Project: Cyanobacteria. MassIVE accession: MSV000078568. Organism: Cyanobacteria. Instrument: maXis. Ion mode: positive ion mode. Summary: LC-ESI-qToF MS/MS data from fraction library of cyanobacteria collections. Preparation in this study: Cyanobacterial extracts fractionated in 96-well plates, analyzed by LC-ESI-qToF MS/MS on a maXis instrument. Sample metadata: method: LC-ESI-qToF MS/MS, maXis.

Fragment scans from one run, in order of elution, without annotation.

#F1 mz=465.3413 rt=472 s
m/z,relative abundance
463.287,59
463.167,55
444.356,49
423.259,72
417.354,66
340.228,51
280.965,51
231.213,52
215.254,56
215.190,51
209.070,49
197.053,100
183.034,60
140.033,51

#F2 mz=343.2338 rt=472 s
m/z,relative abundance
341.281,51
328.278,42
327.267,82
305.254,79
299.195,44
278.222,66
277.218,49
253.231,100
225.232,52
195.140,55
189.020,49
187.134,49
155.107,81
133.100,49

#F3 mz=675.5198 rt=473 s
m/z,relative abundance
675.511,4
351.256,12
350.251,27
349.247,100
349.207,4
347.255,4
345.239,4
333.236,4
296.261,3
263.174,3
255.258,3
235.132,4
168.055,3
127.038,3

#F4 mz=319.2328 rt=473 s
m/z,relative abundance
317.212,63
296.196,41
277.218,66
259.198,46
229.203,53
209.077,41
201.127,42
183.105,46
177.129,100
165.125,38
151.115,38
150.024,38
147.119,39
145.101,74

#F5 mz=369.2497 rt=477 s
m/z,relative abundance
367.217,100
333.331,50
328.315,45
327.325,42
327.297,97
327.253,40
325.208,64
301.139,43
298.184,43
277.249,40
203.186,48
184.993,42
135.081,46
133.102,46

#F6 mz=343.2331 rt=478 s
m/z,relative abundance
341.210,100
301.222,81
247.173,53
227.150,50
221.136,51
219.094,50
213.131,57
201.173,58
191.105,95
187.058,50
167.112,53
149.125,53
137.059,99
127.078,49

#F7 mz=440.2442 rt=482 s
m/z,relative abundance
438.338,82
437.332,100
437.296,33
437.253,41
404.756,24
396.217,22
387.177,26
369.233,29
364.259,24
363.247,34
350.274,25
318.077,22
235.141,24
151.154,25

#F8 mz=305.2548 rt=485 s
m/z,relative abundance
287.237,100
269.228,34
259.204,42
235.167,43
222.157,31
221.151,76
217.157,37
207.143,32
177.160,27
159.118,36
149.126,28
149.095,33
135.118,28
121.098,29

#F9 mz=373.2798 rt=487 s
m/z,relative abundance
371.248,100
331.279,36
309.222,41
308.220,49
278.254,32
237.159,32
228.184,32
222.132,34
195.129,31
171.117,47
166.802,39
157.110,30
155.085,52
118.076,35

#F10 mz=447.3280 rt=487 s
m/z,relative abundance
445.261,53
428.317,29
401.076,30
371.172,29
312.211,30
310.989,31
229.086,29
221.049,34
170.039,31
170.008,34
167.005,28
166.088,30
155.042,100
109.067,35

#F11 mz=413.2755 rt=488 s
m/z,relative abundance
396.257,25
395.256,50
351.292,24
345.236,27
328.200,36
327.193,100
315.193,43
303.197,27
287.190,37
286.192,36
253.160,34
213.125,31
207.099,26
195.099,28

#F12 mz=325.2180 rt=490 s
m/z,relative abundance
325.213,46
323.257,9
305.256,9
278.219,8
277.217,100
249.220,11
231.213,10
185.131,11
165.126,10
151.115,11
149.130,15
147.116,7
141.125,7
95.048,12
